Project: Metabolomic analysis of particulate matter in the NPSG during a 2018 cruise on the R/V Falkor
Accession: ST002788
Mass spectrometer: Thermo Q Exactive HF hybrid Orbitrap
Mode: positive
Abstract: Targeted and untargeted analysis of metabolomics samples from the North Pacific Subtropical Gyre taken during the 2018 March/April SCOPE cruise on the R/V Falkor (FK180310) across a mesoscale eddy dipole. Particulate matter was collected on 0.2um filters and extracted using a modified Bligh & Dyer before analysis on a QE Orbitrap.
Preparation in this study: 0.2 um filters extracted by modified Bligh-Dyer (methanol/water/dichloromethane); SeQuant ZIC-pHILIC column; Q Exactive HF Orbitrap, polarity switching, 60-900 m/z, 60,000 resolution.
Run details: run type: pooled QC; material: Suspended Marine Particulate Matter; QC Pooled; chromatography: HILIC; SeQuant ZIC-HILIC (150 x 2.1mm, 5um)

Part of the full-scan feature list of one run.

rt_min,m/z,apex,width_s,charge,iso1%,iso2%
17.41,99.092,2.3e5,7,-,-,-
17.41,85.077,2.0e5,4,-,-,-
17.41,117.103,2.0e5,7,-,-,-
17.41,272.970,1.5e5,7,-,-,-
17.41,152.082,1.3e5,4,-,-,-
17.41,139.087,7.3e4,39,-,-,-
17.41,165.114,5.9e4,27,-,-,-
17.41,153.102,5.5e4,15,-,-,-
17.41,154.948,5.0e4,9,-,-,-
17.41,84.045,4.5e4,12,-,-,-
17.43,232.984,6.9e4,278,-,-,-
17.44,112.062,6.7e4,23,-,-,-
17.44,149.060,5.3e4,262,-,-,-
17.46,187.144,5.1e4,78,-,-,-
17.47,227.018,1.7e5,351,-,-,-
17.47,184.057,5.9e4,146,-,-,-
17.47,374.218,4.6e4,23,-,-,-
17.47,112.084,4.5e4,44,-,-,-
17.47,335.190,4.3e4,17,-,-,-
17.52,297.170,4.4e4,25,-,-,-
17.53,149.023,1.8e5,617,-,-,-
17.53,143.030,6.4e4,31,-,-,-
17.53,360.238,4.8e4,17,-,-,-
17.53,364.197,4.7e4,136,-,-,-
17.55,183.034,4.4e4,9,-,-,-
17.58,95.049,7.5e4,7,-,-,-
17.60,231.116,6.2e4,158,-,-,-
17.61,140.004,1.9e5,349,-,-,-
17.61,173.081,4.3e4,60,-,-,-
17.63,157.980,8.3e4,311,-,-,-
17.63,338.218,5.0e4,34,-,-,-
17.64,94.546,3.2e5,35,-,-,-
17.64,136.022,4.5e4,24,-,-,-
17.64,224.128,4.4e4,22,-,-,-
17.67,140.082,7.4e4,14,-,-,-
17.67,95.049,7.2e4,7,-,-,-
17.67,269.175,4.6e4,87,-,-,-
17.69,183.036,4.4e4,10,-,-,-
17.72,181.048,7.9e4,109,-,-,-
17.73,183.033,4.5e4,130,-,-,-
17.75,228.123,4.9e4,177,-,-,-
17.79,156.983,7.6e4,161,-,-,-
17.79,95.049,7.2e4,9,-,-,-
17.81,130.933,5.7e4,202,-,-,-
17.81,228.160,4.9e4,11,-,-,-
17.81,273.134,4.8e4,21,-,-,-
17.82,269.011,2.9e5,356,-,-,-
17.82,83.015,1.9e5,371,-,-,-
17.82,119.069,4.3e4,14,-,-,-
17.84,158.165,5.0e4,235,-,-,-
17.85,103.087,3.1e5,4,-,-,-
17.85,89.072,3.1e5,4,-,-,-
17.85,126.103,2.8e5,7,-,-,-
17.85,94.546,2.8e5,10,-,-,-
17.85,102.067,2.5e5,7,-,-,-
17.85,113.071,2.1e5,4,-,-,-
17.85,73.077,2.1e5,4,-,-,-
17.85,140.082,1.8e5,4,-,-,-
17.85,131.082,1.7e5,5,-,-,-
17.85,112.087,1.7e5,4,-,-,-
17.85,117.103,1.2e5,5,-,-,-
17.85,220.920,7.5e4,6,-,-,-
17.85,95.050,6.3e4,12,-,-,-
17.85,98.069,5.1e4,158,-,-,-
17.85,261.946,4.4e4,5,-,-,-
17.87,196.134,4.9e4,47,-,-,-
17.88,231.983,2.6e5,204,-,-,-
17.88,226.022,1.5e5,344,-,-,-
17.96,224.128,4.4e4,6,-,-,-
17.98,233.981,7.9e4,172,-,-,-
17.98,328.978,7.2e4,346,-,-,-
18.04,95.050,6.5e4,6,-,-,-
18.05,411.990,4.4e4,11,-,-,-
18.07,183.138,4.4e4,80,-,-,-
18.08,190.957,5.9e4,179,-,-,-
18.14,126.066,3.8e5,4,-,-,-
18.14,127.087,3.8e5,4,-,-,-
18.14,96.958,3.6e5,4,-,-,-
18.14,117.103,3.2e5,6,-,-,-
18.14,86.061,2.8e5,4,-,-,-
18.14,109.076,2.5e5,4,-,-,-
18.14,122.072,2.5e5,4,-,-,-
18.14,95.061,2.2e5,4,-,-,-
18.14,127.050,2.1e5,6,-,-,-
18.14,272.970,1.9e5,4,-,-,-
18.14,152.082,1.7e5,4,-,-,-
18.14,131.118,1.6e5,273,-,-,-
18.14,166.098,1.5e5,4,-,-,-
18.14,105.066,1.4e5,6,-,-,-
18.14,136.087,1.4e5,6,-,-,-
18.14,84.056,1.4e5,4,-,-,-
18.14,90.092,1.3e5,292,-,-,-
18.14,112.051,1.2e5,4,-,-,-
18.14,165.114,1.1e5,7,-,-,-
18.14,138.066,9.7e4,5,-,-,-
18.14,153.077,9.0e4,7,-,-,-
18.14,84.045,7.5e4,8,-,-,-
18.14,128.071,6.8e4,114,-,-,-
18.14,165.031,5.6e4,12,-,-,-
18.14,222.024,5.3e4,14,-,-,-
